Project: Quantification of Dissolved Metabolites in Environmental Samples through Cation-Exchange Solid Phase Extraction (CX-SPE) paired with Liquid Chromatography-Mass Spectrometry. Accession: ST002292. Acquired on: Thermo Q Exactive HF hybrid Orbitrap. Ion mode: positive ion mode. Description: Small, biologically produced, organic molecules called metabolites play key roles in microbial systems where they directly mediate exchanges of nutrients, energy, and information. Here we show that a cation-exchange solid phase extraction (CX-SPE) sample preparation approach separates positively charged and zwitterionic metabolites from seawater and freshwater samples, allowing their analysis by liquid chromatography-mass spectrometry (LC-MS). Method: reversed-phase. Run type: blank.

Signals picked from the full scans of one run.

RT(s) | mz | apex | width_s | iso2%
41 | 330.712 | 2.9e5 | 2 | -
41 | 332.710 | 2.7e5 | 2 | -
41 | 298.870 | 2.7e5 | 2 | -
41 | 142.869 | 2.5e5 | 2 | -
41 | 184.854 | 2.3e5 | 2 | -
41 | 300.868 | 2.3e5 | 2 | -
41 | 230.802 | 2.3e5 | 2 | -
41 | 288.760 | 2.2e5 | 2 | -
41 | 152.029 | 2.2e5 | 3 | -
41 | 226.806 | 2.0e5 | 2 | -
41 | 402.776 | 1.8e5 | 2 | -
41 | 157.047 | 1.6e5 | 11 | -
41 | 437.102 | 1.5e5 | 2 | -
41 | 460.734 | 1.2e5 | 1 | -
41 | 326.865 | 1.2e5 | 2 | -
41 | 246.944 | 1.2e5 | 2 | -
41 | 398.841 | 1.2e5 | 2 | -
41 | 165.924 | 1.1e5 | 2 | -
41 | 328.863 | 1.1e5 | 2 | -
41 | 160.935 | 1.1e5 | 2 | -
41 | 167.922 | 1.0e5 | 1 | -
41 | 447.347 | 9.7e4 | 3 | -
41 | 493.063 | 9.0e4 | 1 | -
41 | 404.773 | 8.9e4 | 1 | -
41 | 184.940 | 8.2e4 | 1 | -
41 | 216.995 | 7.5e4 | 2 | -
41 | 434.101 | 7.1e4 | 2 | -
41 | 216.948 | 5.4e4 | 2 | -
41 | 481.052 | 3.6e5 | 2 | -
41 | 479.054 | 3.4e5 | 2 | -
41 | 96.022 | 2.5e5 | 7 | -
41 | 140.871 | 2.4e5 | 2 | -
41 | 312.930 | 2.2e5 | 2 | -
41 | 225.196 | 1.6e5 | 2 | -
41 | 487.102 | 1.4e5 | 3 | -
41 | 195.088 | 1.4e5 | 2 | -
41 | 144.063 | 1.2e5 | 2 | -
41 | 379.150 | 9.0e4 | 2 | -
41 | 274.939 | 8.5e4 | 2 | -
41 | 582.960 | 7.5e4 | 1 | -
41 | 217.866 | 7.4e4 | 2 | -
41 | 213.925 | 6.9e4 | 2 | -
41 | 213.036 | 6.0e4 | 2 | -
41 | 378.923 | 1.8e5 | 2 | -
41 | 406.918 | 1.2e5 | 3 | -
41 | 219.864 | 1.0e5 | 2 | -
41 | 155.154 | 9.9e4 | 3 | -
41 | 393.120 | 9.6e4 | 2 | -
41 | 186.956 | 8.6e4 | 2 | -
41 | 209.201 | 8.0e4 | 2 | -
41 | 120.102 | 7.7e4 | 2 | -
41 | 185.115 | 7.0e4 | 3 | -
41 | 346.906 | 5.1e4 | 2 | -
41 | 447.109 | 2.4e5 | 3 | -
41 | 401.104 | 1.8e5 | 3 | -
41 | 191.054 | 1.0e5 | 3 | -
41 | 515.097 | 8.9e4 | 2 | -
41 | 350.928 | 8.2e4 | 2 | -
41 | 437.081 | 7.5e4 | 2 | -
41 | 144.138 | 6.9e4 | 3 | -
41 | 132.043 | 5.7e4 | 1 | -
42 | 417.096 | 1.1e5 | 4 | -
42 | 190.028 | 8.8e4 | 2 | -
42 | 106.087 | 7.3e4 | 2 | -
42 | 117.103 | 6.4e4 | 2 | -
42 | 123.116 | 5.4e4 | 2 | -
42 | 337.153 | 3.2e5 | 3 | -
42 | 150.113 | 3.1e5 | 3 | -
42 | 371.187 | 3.0e5 | 3 | -
42 | 108.045 | 2.5e5 | 12 | -
42 | 90.092 | 1.7e5 | 4 | -
42 | 420.148 | 1.7e5 | 3 | -
42 | 218.021 | 7.9e4 | 2 | -
42 | 97.065 | 2.8e5 | 7 | -
42 | 216.094 | 2.6e5 | 50 | -
42 | 122.071 | 2.4e5 | 3 | -
42 | 199.081 | 1.8e5 | 1 | -
42 | 201.078 | 1.7e5 | 2 | -
42 | 218.944 | 1.6e5 | 3 | -
42 | 148.061 | 1.5e5 | 3 | -
42 | 136.039 | 1.2e5 | 19 | -
42 | 127.112 | 1.1e5 | 5 | -
42 | 209.934 | 1.0e5 | 2 | -
42 | 181.939 | 9.9e4 | 4 | -
42 | 193.922 | 7.9e4 | 2 | -
42 | 159.907 | 6.8e4 | 2 | -
42 | 136.063 | 6.8e4 | 2 | -
42 | 220.051 | 6.8e4 | 2 | -
42 | 149.060 | 6.2e4 | 2 | -
42 | 129.041 | 5.7e4 | 2 | -
43 | 129.091 | 3.0e5 | 10 | -
43 | 415.099 | 2.9e5 | 4 | -
43 | 104.107 | 2.7e5 | 4 | -
43 | 202.931 | 2.3e5 | 4 | -
43 | 513.102 | 2.3e5 | 2 | -
43 | 424.124 | 1.8e5 | 4 | -
43 | 216.906 | 1.7e5 | 3 | -
43 | 396.129 | 1.3e5 | 2 | -
43 | 495.091 | 1.1e5 | 3 | -
43 | 111.044 | 1.1e5 | 5 | -
43 | 220.942 | 1.1e5 | 3 | -
43 | 161.905 | 8.7e4 | 2 | -
43 | 375.935 | 7.9e4 | 2 | -
43 | 179.916 | 7.8e4 | 2 | -
43 | 559.107 | 7.0e4 | 1 | -
43 | 151.070 | 6.9e4 | 3 | -
43 | 273.077 | 5.2e4 | 2 | -
43 | 253.959 | 3.1e5 | 5 | -
43 | 399.128 | 2.9e5 | 4 | -
43 | 290.964 | 2.7e5 | 5 | -
43 | 113.060 | 2.7e5 | 9 | -
43 | 111.081 | 2.4e5 | 8 | -
43 | 200.934 | 2.3e5 | 4 | -
43 | 378.119 | 2.2e5 | 4 | -
43 | 241.960 | 2.1e5 | 4 | -
43 | 283.951 | 2.0e5 | 4 | -
43 | 243.958 | 2.0e5 | 4 | -
43 | 259.966 | 1.8e5 | 3 | -
43 | 272.998 | 1.6e5 | 10 | -
43 | 336.883 | 1.5e5 | 4 | -
43 | 255.066 | 1.5e5 | 3 | -
43 | 338.880 | 1.5e5 | 3 | -
43 | 123.079 | 1.5e5 | 4 | -
43 | 334.908 | 1.4e5 | 2 | -
43 | 292.960 | 9.7e4 | 4 | -
43 | 157.086 | 9.6e4 | 3 | -
43 | 123.081 | 8.4e4 | 2 | -
43 | 211.062 | 7.7e4 | 5 | -
43 | 177.918 | 7.7e4 | 2 | -
43 | 257.951 | 7.5e4 | 3 | -
43 | 320.913 | 2.2e5 | 6 | -
43 | 361.111 | 2.0e5 | 4 | -
43 | 222.536 | 1.9e5 | 3 | -
43 | 135.568 | 1.9e5 | 3 | -
43 | 218.904 | 1.9e5 | 5 | -
43 | 119.045 | 1.6e5 | 4 | -
43 | 130.977 | 1.2e5 | 5 | -
43 | 99.092 | 1.2e5 | 2 | -
43 | 223.980 | 1.1e5 | 3 | -
43 | 107.086 | 1.1e5 | 6 | -
43 | 274.122 | 1.1e5 | 4 | -
43 | 98.061 | 7.0e4 | 3 | -
43 | 190.944 | 6.8e4 | 2 | -
44 | 122.060 | 3.6e5 | 41 | -
44 | 251.934 | 3.0e5 | 5 | -
44 | 139.987 | 2.9e5 | 5 | -
44 | 95.086 | 2.0e5 | 21 | -
44 | 290.922 | 1.8e5 | 5 | -
44 | 226.921 | 1.6e5 | 2 | -
44 | 439.116 | 1.5e5 | 3 | -
44 | 151.112 | 7.3e4 | 2 | -
44 | 232.895 | 3.5e5 | 4 | -
44 | 143.107 | 2.4e5 | 12 | -
44 | 238.086 | 2.1e5 | 2 | -
44 | 174.015 | 2.0e5 | 5 | -
44 | 125.096 | 1.8e5 | 17 | -
44 | 348.909 | 1.6e5 | 5 | -
44 | 202.903 | 1.4e5 | 4 | -
44 | 178.972 | 1.4e5 | 3 | -
44 | 308.888 | 1.2e5 | 4 | -
44 | 99.056 | 1.1e5 | 6 | -
44 | 248.980 | 8.8e4 | 3 | -
44 | 323.967 | 8.6e4 | 2 | -
44 | 132.012 | 3.5e5 | 9 | -
44 | 174.954 | 2.8e5 | 8 | -
44 | 127.076 | 2.3e5 | 14 | -
44 | 202.948 | 2.0e5 | 5 | -
44 | 239.984 | 1.9e5 | 8 | -
44 | 275.901 | 1.6e5 | 6 | -
44 | 139.112 | 1.5e5 | 20 | -
44 | 96.003 | 1.2e5 | 7 | -
44 | 180.969 | 1.2e5 | 2 | -
44 | 384.936 | 1.2e5 | 3 | -
44 | 218.980 | 9.7e4 | 2 | -
44 | 134.118 | 8.1e4 | 2 | -
44 | 184.982 | 7.7e4 | 2 | -
45 | 149.940 | 2.8e5 | 11 | -
45 | 265.910 | 2.3e5 | 6 | -
45 | 217.572 | 1.8e5 | 5 | -
45 | 180.883 | 1.5e5 | 2 | -
45 | 142.996 | 1.5e5 | 21 | -
45 | 216.020 | 1.2e5 | 2 | -
45 | 100.040 | 8.6e4 | 6 | -
45 | 336.955 | 3.8e5 | 2 | -
45 | 159.000 | 3.7e5 | 11 | -
45 | 219.047 | 3.0e5 | 6 | -
45 | 371.085 | 2.9e5 | 4 | -
45 | 273.904 | 2.3e5 | 4 | -
45 | 112.018 | 2.1e5 | 5 | -
45 | 338.952 | 1.9e5 | 2 | -
45 | 186.934 | 1.9e5 | 4 | -
45 | 143.082 | 1.5e5 | 2 | -
45 | 184.003 | 1.4e5 | 2 | -
45 | 216.984 | 1.4e5 | 2 | -
45 | 358.936 | 1.3e5 | 3 | -
45 | 296.437 | 1.2e5 | 2 | -
45 | 318.989 | 1.2e5 | 2 | -
45 | 316.950 | 1.2e5 | 2 | -
45 | 245.927 | 1.1e5 | 5 | -
45 | 109.065 | 7.9e4 | 5 | -
